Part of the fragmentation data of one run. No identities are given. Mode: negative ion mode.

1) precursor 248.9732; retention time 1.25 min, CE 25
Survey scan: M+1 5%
Strong [> 40 %]: 248.9731
Weak [≤ 10 %]: 249.0264	249.0160	248.9313	248.9193

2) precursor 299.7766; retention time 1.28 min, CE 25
Strong [> 40 %]: 299.7764	199.8506
Weak [≤ 10 %]: 193.3789	187.9610	97.4804	79.8545

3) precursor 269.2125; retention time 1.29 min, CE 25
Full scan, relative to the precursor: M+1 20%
Strong [> 40 %]: 269.2116
Weak [≤ 10 %]: 229.8352	200.8594	162.1133	154.9056	135.1373	101.9602

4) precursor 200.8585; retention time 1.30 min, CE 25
Strong [> 40 %]: 200.8586
Medium [10–40 %]: 99.9244

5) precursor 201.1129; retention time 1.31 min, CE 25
Strong [> 40 %]: 99.9244
Weak [≤ 10 %]: 201.1122	139.1120	115.9198	100.9245

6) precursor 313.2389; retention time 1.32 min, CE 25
Strong [> 40 %]: 313.2383	144.9224	115.9193	100.9320	75.0067
Medium [10–40 %]: 266.7414	200.8590	146.0788	100.9751

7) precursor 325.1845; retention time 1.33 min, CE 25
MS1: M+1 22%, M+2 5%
Strong [> 40 %]: 325.1843
Weak [≤ 10 %]: 294.9362	220.8466	202.8810	131.0409

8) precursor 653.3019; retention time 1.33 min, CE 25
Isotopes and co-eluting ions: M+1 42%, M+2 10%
Strong [> 40 %]: 653.3013
Weak [≤ 10 %]: 554.2142	367.1486	223.1889	194.9937	134.8378	78.9573

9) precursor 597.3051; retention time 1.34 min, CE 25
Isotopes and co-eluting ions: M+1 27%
Strong [> 40 %]: 597.3082	152.9950
Medium [10–40 %]: 348.9051	344.7963	281.2487	83.1020

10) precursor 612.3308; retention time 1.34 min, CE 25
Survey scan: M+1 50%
Strong [> 40 %]: 524.9620	119.0444	108.5540	97.4818	97.4754
Medium [10–40 %]: 171.5526	139.5165

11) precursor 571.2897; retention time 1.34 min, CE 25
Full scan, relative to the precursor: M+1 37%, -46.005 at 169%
Strong [> 40 %]: 571.2879
Medium [10–40 %]: 519.6603	429.1066	318.2378	241.0121	152.9953	115.1340	86.8857

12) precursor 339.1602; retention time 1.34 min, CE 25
Strong [> 40 %]: 339.1598	220.8463
Medium [10–40 %]: 158.9745	156.9800	115.9187	113.9247

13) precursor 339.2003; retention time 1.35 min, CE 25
Strong [> 40 %]: 339.1999
Medium [10–40 %]: 220.8453	115.9191
Weak [≤ 10 %]: 158.9747	156.9802	122.9436	113.9248	100.9317

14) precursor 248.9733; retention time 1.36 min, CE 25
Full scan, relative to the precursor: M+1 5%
Strong [> 40 %]: 248.9731
Weak [≤ 10 %]: 249.0264	249.0156	248.9189

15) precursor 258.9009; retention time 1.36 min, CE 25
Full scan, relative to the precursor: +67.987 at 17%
Strong [> 40 %]: 200.8584
Medium [10–40 %]: 99.9244

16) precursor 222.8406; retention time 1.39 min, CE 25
Strong [> 40 %]: 222.8404
Medium [10–40 %]: 199.8504	99.9244
Weak [≤ 10 %]: 162.8927	148.1952	108.8496	77.9915

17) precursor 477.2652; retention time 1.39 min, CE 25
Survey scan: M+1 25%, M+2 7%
Strong [> 40 %]: 477.2647
Medium [10–40 %]: 408.1961	365.1398
Weak [≤ 10 %]: 223.7885	129.1375

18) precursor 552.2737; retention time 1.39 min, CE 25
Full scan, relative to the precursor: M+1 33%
Strong [> 40 %]: 327.2328	283.2431
Medium [10–40 %]: 545.7932	508.8125	285.3329	220.7804	162.8398	88.8984

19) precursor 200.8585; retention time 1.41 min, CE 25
Strong [> 40 %]: 200.8586
Medium [10–40 %]: 99.9244
Weak [≤ 10 %]: 139.1119	115.9193

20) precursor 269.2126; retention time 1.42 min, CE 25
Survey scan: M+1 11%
Strong [> 40 %]: 269.2119
Medium [10–40 %]: 200.8806
Weak [≤ 10 %]: 170.9499	115.1118

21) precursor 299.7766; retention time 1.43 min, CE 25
Strong [> 40 %]: 299.7762	199.8505
Medium [10–40 %]: 97.4779
Weak [≤ 10 %]: 203.6430

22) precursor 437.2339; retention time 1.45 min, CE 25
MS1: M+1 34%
Strong [> 40 %]: 437.2332
Medium [10–40 %]: 397.6974	368.1620	325.1080
Weak [≤ 10 %]: 250.2070	187.9147

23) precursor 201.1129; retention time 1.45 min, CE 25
Strong [> 40 %]: 99.9244
Medium [10–40 %]: 201.1126
Weak [≤ 10 %]: 183.1022	139.1120	100.9243

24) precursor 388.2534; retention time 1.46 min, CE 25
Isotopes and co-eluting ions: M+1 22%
Strong [> 40 %]: 388.2522
Medium [10–40 %]: 332.4991	256.7219	163.4366	138.6566	134.3748	111.3840	97.4753	84.9339
Weak [≤ 10 %]: 272.5551

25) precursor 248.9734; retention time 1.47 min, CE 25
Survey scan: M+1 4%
Strong [> 40 %]: 248.9731
Weak [≤ 10 %]: 249.0266	249.0158	248.9315	248.9193

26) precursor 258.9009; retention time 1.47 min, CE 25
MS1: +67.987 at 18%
Strong [> 40 %]: 200.8584
Medium [10–40 %]: 99.9244

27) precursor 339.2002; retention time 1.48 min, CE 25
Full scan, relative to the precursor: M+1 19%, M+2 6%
Strong [> 40 %]: 339.2000
Medium [10–40 %]: 220.8450
Weak [≤ 10 %]: 302.8777	158.9750	146.9386	115.9192	113.9251	101.1063	98.9374	89.1138

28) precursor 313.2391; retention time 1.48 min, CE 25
Strong [> 40 %]: 313.2375	115.9194	75.0066
Medium [10–40 %]: 200.8587	144.9225	100.9320

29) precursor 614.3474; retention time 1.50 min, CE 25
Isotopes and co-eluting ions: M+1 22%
Strong [> 40 %]: 542.1405	112.6115	97.4780	97.2911

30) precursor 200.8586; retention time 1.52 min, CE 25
Strong [> 40 %]: 200.8587
Medium [10–40 %]: 99.9244
Weak [≤ 10 %]: 139.1121	115.9193

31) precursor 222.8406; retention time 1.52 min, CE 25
Strong [> 40 %]: 222.8405
Medium [10–40 %]: 199.8507	99.9244
Weak [≤ 10 %]: 161.8857	86.9265

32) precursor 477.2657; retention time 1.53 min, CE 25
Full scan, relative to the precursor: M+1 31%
Strong [> 40 %]: 477.2668
Medium [10–40 %]: 397.7919	365.1382	354.0055	280.2376	116.9985

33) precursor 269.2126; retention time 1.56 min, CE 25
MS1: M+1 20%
Strong [> 40 %]: 269.2125
Weak [≤ 10 %]: 92.9660	91.0270

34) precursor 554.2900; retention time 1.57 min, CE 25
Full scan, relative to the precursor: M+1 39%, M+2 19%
Strong [> 40 %]: 329.2475
Medium [10–40 %]: 532.2593	513.4830	385.7332	378.3670	344.0879	182.0502	77.9211

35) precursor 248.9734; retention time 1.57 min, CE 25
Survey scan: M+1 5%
Strong [> 40 %]: 248.9731
Weak [≤ 10 %]: 249.0267	249.0159	248.9313	248.9193

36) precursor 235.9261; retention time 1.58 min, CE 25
Strong [> 40 %]: 168.0267	103.9185	97.4773
Medium [10–40 %]: 190.9285	146.9378	145.9291	144.6524	128.0268	106.9417	94.1061	89.8475	83.5980

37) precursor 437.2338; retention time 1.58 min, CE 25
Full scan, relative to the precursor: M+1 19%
Strong [> 40 %]: 437.2332
Medium [10–40 %]: 329.0969	325.1090	313.1086	300.0984	117.8614	101.8585

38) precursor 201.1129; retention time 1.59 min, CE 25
Strong [> 40 %]: 99.9245
Medium [10–40 %]: 201.1128
Weak [≤ 10 %]: 183.1027	139.1120	139.0761	115.9194	100.9242

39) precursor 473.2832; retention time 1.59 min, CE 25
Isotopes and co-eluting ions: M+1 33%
Strong [> 40 %]: 473.2829
Weak [≤ 10 %]: 295.2618	194.7942	107.0569

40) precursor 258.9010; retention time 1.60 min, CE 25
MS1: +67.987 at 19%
Strong [> 40 %]: 200.8584
Medium [10–40 %]: 99.9244
Weak [≤ 10 %]: 215.8166

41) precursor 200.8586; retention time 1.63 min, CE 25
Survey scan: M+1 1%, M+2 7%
Strong [> 40 %]: 200.8587
Medium [10–40 %]: 99.9244
Weak [≤ 10 %]: 183.1022	139.1119	139.0750	115.9193	75.0068

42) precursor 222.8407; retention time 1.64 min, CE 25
Strong [> 40 %]: 222.8404	199.8505
Medium [10–40 %]: 99.9244
Weak [≤ 10 %]: 209.8197

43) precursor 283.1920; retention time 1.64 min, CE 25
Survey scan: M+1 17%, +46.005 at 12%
Strong [> 40 %]: 283.1930	150.8967
Medium [10–40 %]: 157.9924

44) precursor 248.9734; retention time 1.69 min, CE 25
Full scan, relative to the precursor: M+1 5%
Strong [> 40 %]: 248.9731
Weak [≤ 10 %]: 249.0263	248.9189

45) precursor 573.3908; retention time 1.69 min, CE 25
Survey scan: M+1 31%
Strong [> 40 %]: 288.2927
Medium [10–40 %]: 513.3708	97.4752
Weak [≤ 10 %]: 137.0415	83.7270

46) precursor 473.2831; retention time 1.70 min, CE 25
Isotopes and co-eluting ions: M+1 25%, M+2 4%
Strong [> 40 %]: 473.2816
Weak [≤ 10 %]: 346.1653	330.0071	163.7076	118.6271	97.4759

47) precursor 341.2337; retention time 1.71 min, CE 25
Strong [> 40 %]: 222.8404	158.9746	115.9194
Medium [10–40 %]: 297.2427	223.8405	100.9322
Weak [≤ 10 %]: 222.8200	199.8514	172.0426	142.9068	75.0067

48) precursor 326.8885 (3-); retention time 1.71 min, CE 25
Strong [> 40 %]: 222.8404	115.9193	100.9321	97.4805
Medium [10–40 %]: 904.1724	678.7961	588.4665	507.5078	335.8854	223.2691	158.9747	146.9379	106.8549	99.9733	97.4750	91.4625	90.0670	85.0485

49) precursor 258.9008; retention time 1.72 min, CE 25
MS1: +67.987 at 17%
Strong [> 40 %]: 200.8583
Medium [10–40 %]: 99.9245

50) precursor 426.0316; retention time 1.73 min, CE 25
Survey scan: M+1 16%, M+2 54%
Strong [> 40 %]: 426.0317
Medium [10–40 %]: 400.4829	99.7631	97.4809	97.4756
Weak [≤ 10 %]: 157.8414	148.3416	112.3145	110.5263	92.3830	83.1300	80.4028

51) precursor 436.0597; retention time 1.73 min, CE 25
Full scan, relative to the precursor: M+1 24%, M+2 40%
Strong [> 40 %]: 391.0624
Medium [10–40 %]: 436.0634	209.7547	192.7737

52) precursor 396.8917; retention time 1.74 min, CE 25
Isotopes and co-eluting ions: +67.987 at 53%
Strong [> 40 %]: 383.3590	297.3629	247.0463	192.9277	146.9221	105.0590

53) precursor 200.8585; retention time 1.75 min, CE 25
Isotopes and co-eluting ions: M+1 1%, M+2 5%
Strong [> 40 %]: 200.8588
Medium [10–40 %]: 99.9244
Weak [≤ 10 %]: 183.1021	157.0858	139.1122	115.9193	107.0023

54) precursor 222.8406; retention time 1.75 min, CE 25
Strong [> 40 %]: 222.8404
Medium [10–40 %]: 199.8508	99.9244
Weak [≤ 10 %]: 190.8884	159.8445	82.9052

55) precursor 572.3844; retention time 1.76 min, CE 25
Strong [> 40 %]: 512.3616	287.2869
Medium [10–40 %]: 541.3771	457.1885

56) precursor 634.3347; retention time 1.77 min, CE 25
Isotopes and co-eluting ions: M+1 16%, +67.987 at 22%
Strong [> 40 %]: 581.2780	112.9842
Medium [10–40 %]: 515.1192	282.0580	169.1674

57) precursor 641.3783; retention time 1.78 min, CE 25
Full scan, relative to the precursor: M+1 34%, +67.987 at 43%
Strong [> 40 %]: 112.9844
Weak [≤ 10 %]: 404.9506	335.9632	285.8704	259.1552	243.2325	192.8952	93.0911

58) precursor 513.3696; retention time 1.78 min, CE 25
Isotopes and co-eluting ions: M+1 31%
Strong [> 40 %]: 288.2926
Medium [10–40 %]: 513.3688
Weak [≤ 10 %]: 242.0797	224.0690

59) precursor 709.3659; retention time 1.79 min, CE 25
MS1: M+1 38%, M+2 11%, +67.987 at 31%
Strong [> 40 %]: 112.9844
Weak [≤ 10 %]: 678.4589	620.7551	597.4968	240.8686	189.8541	186.8030	137.9726

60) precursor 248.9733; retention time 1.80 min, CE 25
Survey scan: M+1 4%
Strong [> 40 %]: 248.9732
Weak [≤ 10 %]: 249.0266	249.0160	248.9316	248.9193

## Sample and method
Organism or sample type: Homo sapiens
Instrument: Thermo Q Exactive Orbitrap
Sample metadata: medium: DMEM with 10% fetal bovine serum; strain: RCC4; extract: methanol-chloroform lipid extraction; method: negative ion mode; material: renal cancer cells; genotype: STBD1 knockdown (shSTBD1)
Dataset: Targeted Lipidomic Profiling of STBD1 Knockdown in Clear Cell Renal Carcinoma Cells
